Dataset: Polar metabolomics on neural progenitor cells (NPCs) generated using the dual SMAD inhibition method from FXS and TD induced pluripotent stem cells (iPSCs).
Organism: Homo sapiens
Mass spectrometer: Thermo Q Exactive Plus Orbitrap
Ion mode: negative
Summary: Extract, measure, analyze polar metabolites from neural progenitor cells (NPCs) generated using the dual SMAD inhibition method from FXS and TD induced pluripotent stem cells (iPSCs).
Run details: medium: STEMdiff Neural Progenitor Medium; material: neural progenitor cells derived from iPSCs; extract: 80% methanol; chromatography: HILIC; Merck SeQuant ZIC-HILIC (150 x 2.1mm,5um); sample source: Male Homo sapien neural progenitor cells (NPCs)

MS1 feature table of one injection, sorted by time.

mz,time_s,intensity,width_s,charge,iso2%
227.069,742,1.7e5,7,-,-
294.112,742,1.6e5,4,-,-
209.067,742,1.6e5,14,-,-
235.083,742,1.5e5,3,-,-
219.052,742,1.5e5,7,-,-
227.093,742,1.4e5,6,-,-
247.084,742,1.4e5,4,-,-
283.095,742,1.3e5,7,-,-
190.081,742,1.3e5,7,-,-
245.116,742,1.3e5,4,-,-
238.073,742,1.3e5,4,-,-
222.078,742,1.3e5,7,-,-
223.083,742,1.3e5,4,-,-
296.127,742,1.2e5,7,-,-
173.957,744,1.9e5,21,-,-
147.030,746,5.2e5,34,-,-
118.003,746,3.8e5,7,-,-
199.073,746,3.5e5,17,-,-
185.046,746,3.5e5,26,-,-
229.084,746,3.4e5,7,-,-
155.035,746,3.2e5,21,-,-
143.035,746,3.1e5,27,-,-
170.046,746,2.3e5,34,-,-
168.077,746,1.8e5,7,-,-
158.054,746,1.8e5,37,-,-
186.041,746,1.7e5,7,-,-
106.048,746,1.6e5,6,-,-
214.109,746,1.6e5,14,-,-
121.059,746,1.5e5,37,-,-
181.072,746,1.5e5,26,-,-
192.041,746,1.4e5,7,-,-
148.014,746,1.4e5,19,-,-
166.025,746,1.3e5,11,-,-
197.057,746,1.3e5,7,-,-
194.905,748,2.2e5,17,-,-
119.035,748,1.7e5,7,-,-
204.052,748,1.3e5,9,-,-
117.019,749,5.6e5,4,-,-
121.003,749,1.6e5,13,-,-
160.070,749,1.5e5,31,-,-
102.018,749,1.4e5,10,-,-
143.045,749,1.3e5,9,-,-
462.005,751,2.3e5,9,-,-
142.050,751,1.6e5,154,-,-
386.008,751,1.3e5,20,-,-
483.987,751,1.2e5,7,-,-
456.126,751,3.1e5,13,1,-
364.014,751,2.0e5,17,1,-
364.026,752,5.1e5,17,-,-
173.008,754,2.1e5,16,-,-
501.017,754,1.9e5,13,-,-
320.078,754,4.5e5,11,-,-
685.096,754,3.5e5,10,-,-
323.070,754,2.1e5,11,-,-
425.039,754,1.5e5,11,-,-
503.016,754,1.4e5,13,-,-
111.007,755,8.5e5,17,-,-
284.041,755,6.6e5,13,-,-
117.020,755,4.8e5,7,-,-
128.526,755,3.6e5,10,-,-
206.068,755,2.0e5,6,-,-
132.039,755,1.9e5,33,-,-
123.038,755,1.8e5,6,-,-
76.987,755,1.7e5,13,-,-
164.057,755,1.5e5,6,-,-
174.030,755,1.5e5,14,-,-
163.050,755,1.5e5,57,-,-
187.098,755,1.5e5,21,-,-
192.088,755,1.4e5,33,-,-
201.041,755,1.3e5,6,-,-
137.071,755,1.3e5,63,-,-
328.048,755,3.2e5,11,1,-
224.094,755,1.6e5,20,-,-
362.019,755,1.6e5,13,-,-
641.133,756,7.6e5,7,1,8
196.062,756,5.0e5,30,-,-
380.029,756,2.9e5,11,-,-
423.040,756,2.3e5,13,-,-
143.070,756,2.2e5,198,-,-
441.985,756,2.0e5,10,-,-
178.072,756,1.9e5,7,-,-
227.068,756,1.7e5,10,-,-
80.016,756,1.7e5,11,-,-
108.032,756,1.7e5,7,-,-
187.073,756,1.6e5,31,-,-
180.041,756,1.6e5,6,-,-
220.084,756,1.6e5,6,-,-
106.043,756,1.4e5,7,-,-
119.043,756,1.4e5,14,-,-
217.084,756,1.4e5,23,-,-
131.043,756,1.4e5,7,-,-
117.054,756,1.4e5,34,-,-
424.036,757,1.0e6,13,-,-
502.014,757,7.6e5,13,-,-
342.032,757,3.4e5,13,-,-
679.085,757,1.8e5,10,1,-
649.118,757,1.7e5,7,-,-
579.991,757,1.5e5,13,-,-
146.045,758,3.3e5,13,-,-
418.041,758,1.9e5,10,-,-
212.075,758,1.9e5,110,-,-
137.531,758,1.4e5,11,-,-
419.988,758,4.5e5,11,1,-
440.021,758,3.7e5,17,-,-
440.009,758,2.0e5,16,-,-
358.018,759,2.1e5,14,1,-
182.963,759,1.7e5,59,-,-
461.990,761,1.7e5,17,-,-
117.020,764,4.6e5,7,-,-
124.014,764,1.5e5,22,-,-
195.052,764,1.3e5,13,-,-
181.072,764,1.3e5,14,-,-
207.052,764,1.3e5,7,-,-
197.083,764,1.3e5,20,-,-
94.003,765,6.9e5,17,-,-
76.987,765,2.1e5,12,-,-
109.003,765,1.8e5,20,-,-
144.019,765,1.6e5,13,-,-
125.071,765,1.5e5,13,-,-
121.003,765,1.4e5,6,-,-
85.039,765,1.3e5,10,-,-
92.013,765,1.3e5,7,-,-
78.958,766,9.7e5,24,-,-
216.928,766,2.1e5,30,-,-
198.954,766,1.9e5,304,-,-
136.948,768,2.4e5,177,-,-
136.961,768,1.5e5,67,-,-
319.064,768,1.4e5,26,-,-
119.035,769,2.2e5,16,-,-
172.070,769,1.6e5,16,-,-
215.068,769,1.5e5,19,-,-
204.052,769,1.5e5,12,-,-
209.068,769,1.4e5,16,-,-
175.025,769,1.3e5,10,-,-
130.050,769,1.3e5,41,-,-
174.946,771,3.2e5,76,-,-
170.996,772,2.1e5,215,-,-
100.998,775,1.6e5,6,-,-
113.023,775,1.3e5,46,-,-
133.013,778,2.2e5,52,-,-
117.020,779,3.9e5,13,-,-
185.154,781,1.7e5,178,-,-
208.934,784,2.1e5,200,-,-
307.081,785,1.3e5,30,-,-
301.051,787,1.2e5,29,-,-
174.954,788,2.1e5,52,-,-
315.046,788,1.2e5,30,-,-
195.086,789,1.0e6,23,-,-
232.925,789,4.2e5,46,-,-
369.198,789,3.6e5,16,-,-
293.064,789,3.6e5,22,1,-
230.105,789,3.5e5,13,1,-
173.957,789,3.4e5,42,-,-
235.079,789,3.0e5,26,-,-
220.084,789,2.2e5,7,-,-
178.072,789,1.4e5,10,-,-
204.052,789,1.4e5,10,-,-
201.041,789,1.4e5,9,-,-
253.077,790,1.7e5,27,-,-
271.082,790,1.7e5,20,-,-
78.958,791,9.0e5,21,-,-
306.077,791,8.5e5,41,-,-
134.046,791,2.4e5,158,-,-
156.077,791,2.2e5,21,-,-
178.059,791,2.1e5,16,-,-
185.111,791,1.3e5,96,-,-
213.084,792,2.1e5,23,-,-
85.003,792,1.5e5,13,-,-
174.101,792,1.2e5,20,-,-
117.019,794,4.3e5,6,-,-
117.020,798,5.8e5,9,-,-
144.019,798,2.5e5,7,-,-
215.057,798,2.0e5,16,-,-
197.057,798,1.7e5,30,-,-
216.052,798,1.6e5,10,-,-
149.082,798,1.5e5,24,-,-
149.071,798,1.5e5,7,-,-
119.043,798,1.4e5,11,-,-
201.041,798,1.4e5,6,-,-
247.084,798,1.3e5,4,-,-
156.041,799,1.7e5,30,-,-
188.046,799,1.5e5,7,-,-
195.905,802,1.7e5,39,-,-
194.905,804,1.1e6,76,-,-
272.884,804,2.4e5,18,-,-
169.097,804,2.0e5,219,-,-
121.059,804,1.4e5,29,-,-
192.088,805,1.5e5,27,-,-
96.019,805,1.4e5,30,-,-
192.041,805,1.4e5,37,-,-
152.082,805,1.3e5,11,-,-
87.019,805,1.2e5,23,-,-
116.927,807,8.3e5,78,-,-
209.067,807,1.6e5,17,-,-
106.043,807,1.5e5,10,-,-
134.054,807,1.5e5,32,-,-
199.097,808,1.3e5,165,-,-
78.958,814,8.3e5,16,-,-
112.936,815,3.0e5,13,-,-
132.039,815,1.9e5,27,-,-
71.012,817,1.4e5,29,-,-
213.185,817,1.3e5,29,-,-
117.020,818,7.0e5,9,-,-
72.992,819,3.3e5,19,-,-
220.084,819,2.9e5,3,-,-
143.045,819,2.2e5,6,-,-
85.039,819,1.7e5,52,-,-
92.013,819,1.7e5,13,-,-
176.065,819,1.6e5,27,-,-
122.043,819,1.5e5,20,-,-
152.082,819,1.5e5,6,-,-
165.030,819,1.3e5,16,-,-
149.071,819,1.3e5,11,-,-
113.023,819,1.3e5,16,-,-
142.061,819,1.2e5,19,-,-
203.068,819,1.2e5,11,-,-
76.987,821,3.9e5,7,-,-
265.148,824,2.4e5,176,-,-
118.950,824,1.9e5,132,-,-
102.018,825,1.6e5,73,-,-
87.019,830,1.4e5,14,-,-
106.036,832,2.0e5,12,-,-
166.025,832,1.4e5,16,-,-
144.019,834,2.5e5,22,-,-
186.067,834,2.0e5,35,-,-
198.041,834,1.9e5,7,-,-
160.070,834,1.8e5,62,-,-
125.071,834,1.6e5,89,-,-
145.040,834,1.6e5,12,-,-
187.098,834,1.5e5,63,-,-
153.041,834,1.3e5,14,-,-
189.089,834,1.2e5,12,-,-
169.061,834,1.2e5,19,-,-
117.020,835,9.3e5,17,-,-
161.082,835,6.4e5,132,-,-
188.093,835,3.0e5,33,-,-
146.046,835,2.7e5,35,-,-
172.070,835,2.3e5,50,-,-
121.003,835,2.2e5,19,-,-
163.050,835,2.2e5,63,-,-
107.060,835,2.2e5,33,-,-
158.054,835,2.0e5,56,-,-
219.052,835,2.0e5,16,-,-
156.942,835,2.0e5,96,-,-
175.025,835,1.9e5,22,-,-
165.030,835,1.8e5,12,-,-
197.057,835,1.8e5,13,-,-
208.072,835,1.7e5,13,-,-
123.066,835,1.7e5,52,-,-
106.043,835,1.7e5,9,-,-
228.053,835,1.7e5,4,-,-
151.025,835,1.5e5,14,-,-
201.041,835,1.5e5,17,-,-
165.066,835,1.5e5,56,-,-
224.058,835,1.4e5,10,-,-
266.116,835,1.4e5,35,-,-
249.090,835,1.3e5,35,-,-
204.077,835,1.3e5,12,-,-
137.071,837,2.1e5,50,-,-
190.081,837,1.7e5,45,-,-
240.100,837,1.4e5,35,-,-
195.905,837,1.4e5,14,-,-
176.093,837,1.4e5,16,-,-
108.027,837,1.3e5,26,-,-
214.109,837,1.3e5,35,-,-
162.041,837,1.3e5,27,-,-
79.029,838,2.6e5,79,-,-
139.061,838,2.0e5,78,-,-
93.027,838,1.4e5,26,-,-
85.039,838,1.3e5,10,-,-
99.055,840,1.6e5,92,-,-
192.088,840,1.6e5,30,-,-
126.055,840,1.4e5,65,-,-
149.071,840,1.3e5,19,-,-
161.035,840,1.3e5,7,-,-
252.100,840,1.6e5,59,-,-
135.055,841,8.9e5,131,-,-
185.082,841,6.2e5,104,-,-
118.003,841,6.2e5,16,-,-
156.056,841,4.8e5,84,-,-
229.084,841,4.5e5,36,-,-
169.051,841,4.1e5,50,-,-
220.084,841,3.7e5,5,-,-
109.003,841,3.4e5,27,-,-
132.039,841,3.1e5,101,-,-
253.085,841,3.0e5,36,-,-
259.095,841,2.9e5,5,-,-
227.105,841,2.8e5,14,-,-
217.084,841,2.7e5,75,-,-
227.069,841,2.6e5,12,-,-
267.100,841,2.6e5,104,-,-
96.044,841,2.4e5,19,-,-
251.105,841,2.3e5,17,-,-
186.041,841,2.2e5,36,-,-
269.116,841,2.2e5,33,-,-
85.003,841,2.2e5,43,-,-
121.059,841,2.2e5,62,-,-
131.043,841,2.1e5,26,-,-
119.043,841,2.1e5,23,-,-
132.031,841,2.1e5,17,-,-
226.110,841,2.0e5,3,-,-
148.014,841,2.0e5,14,-,-
245.079,841,1.9e5,20,-,-
108.032,841,1.9e5,75,-,-
188.082,841,1.8e5,22,-,-
131.060,841,1.7e5,22,-,-
280.096,841,1.6e5,7,-,-
141.020,841,1.6e5,17,-,-
181.051,841,1.5e5,23,-,-
222.078,841,1.5e5,19,-,-
100.998,841,1.5e5,9,-,-
148.070,841,1.5e5,10,-,-
217.092,841,1.5e5,17,-,-
246.064,841,1.4e5,4,-,-
202.062,841,1.4e5,13,-,-
196.072,841,1.4e5,17,-,-
163.025,841,1.4e5,20,-,-
247.084,841,1.4e5,4,-,-
252.090,841,1.3e5,16,-,-
170.071,841,1.3e5,6,-,-
279.100,841,1.3e5,4,-,-
189.089,841,1.2e5,16,-,-
138.019,841,1.2e5,6,-,-
113.023,843,1.4e5,42,-,-
199.098,844,1.3e5,32,-,-
182.963,848,1.4e5,10,-,-
117.019,850,4.3e5,6,-,-
174.954,850,1.5e5,37,-,-
192.041,851,1.7e5,36,-,-
188.082,851,1.6e5,6,-,-
206.057,851,1.6e5,36,-,-
294.111,851,1.6e5,36,-,-
204.077,851,1.5e5,10,-,-
149.071,851,1.3e5,12,-,-
212.075,853,1.6e5,24,-,-
185.111,853,1.4e5,17,-,-
245.116,853,1.3e5,9,-,-
202.062,853,1.3e5,10,-,-
117.020,854,7.3e5,10,-,-
101.034,854,2.0e5,40,-,-
219.052,854,1.2e5,9,-,-
103.039,855,1.5e5,60,-,-
232.084,858,5.1e5,3,-,-
257.116,858,2.3e5,13,-,-
234.100,858,2.2e5,13,-,-
248.079,858,2.1e5,4,-,-
106.043,858,1.5e5,10,-,-
122.032,858,1.3e5,12,-,-
250.095,858,1.3e5,7,-,-
131.060,858,1.2e5,6,-,-
258.921,860,1.9e5,101,-,-
122.043,860,1.4e5,23,-,-
142.061,861,1.4e5,19,-,-
83.032,864,1.6e5,17,-,-
106.043,866,1.5e5,10,-,-
197.057,867,1.4e5,13,-,-
175.025,867,1.3e5,7,-,-
93.019,867,1.3e5,7,-,-
246.100,868,2.8e5,65,-,-
85.039,868,1.7e5,24,-,-
148.014,868,1.5e5,14,-,-
153.041,868,1.4e5,17,-,-
206.057,868,1.3e5,10,-,-
109.051,868,1.3e5,6,-,-
142.050,873,1.5e5,43,-,-
213.186,873,1.4e5,10,-,-
156.041,876,2.2e5,29,-,-
85.003,876,1.9e5,27,-,-
185.154,876,1.7e5,78,-,-
113.023,876,1.4e5,26,-,-
143.045,876,1.4e5,17,-,-
96.019,876,1.4e5,22,-,-
87.019,876,1.3e5,27,-,-
271.095,877,2.2e5,14,1,-
106.036,877,1.7e5,10,-,-
265.085,877,1.3e5,10,-,-
224.058,877,1.2e5,7,-,-
264.101,880,1.6e5,42,-,-
243.100,881,4.6e5,49,-,-
237.089,881,3.1e5,68,-,-
182.046,881,3.0e5,45,-,-
223.074,881,2.5e5,27,-,-
119.043,881,2.1e5,73,-,-
141.020,881,2.1e5,6,-,-
239.069,881,1.8e5,43,-,-
152.082,881,1.8e5,78,-,-
187.098,881,1.7e5,65,-,-
203.068,881,1.5e5,6,-,-
202.062,881,1.5e5,6,-,-
149.071,881,1.5e5,10,-,-
124.059,881,1.5e5,14,-,-
163.025,881,1.3e5,23,-,-
161.054,881,1.3e5,6,-,-
195.088,881,1.3e5,12,-,-
178.025,881,1.2e5,10,-,-
194.939,884,1.3e5,35,-,-
144.019,890,2.6e5,20,-,-
242.068,890,2.2e5,20,-,-
273.111,890,2.1e5,20,-,-
106.043,890,1.9e5,12,-,-
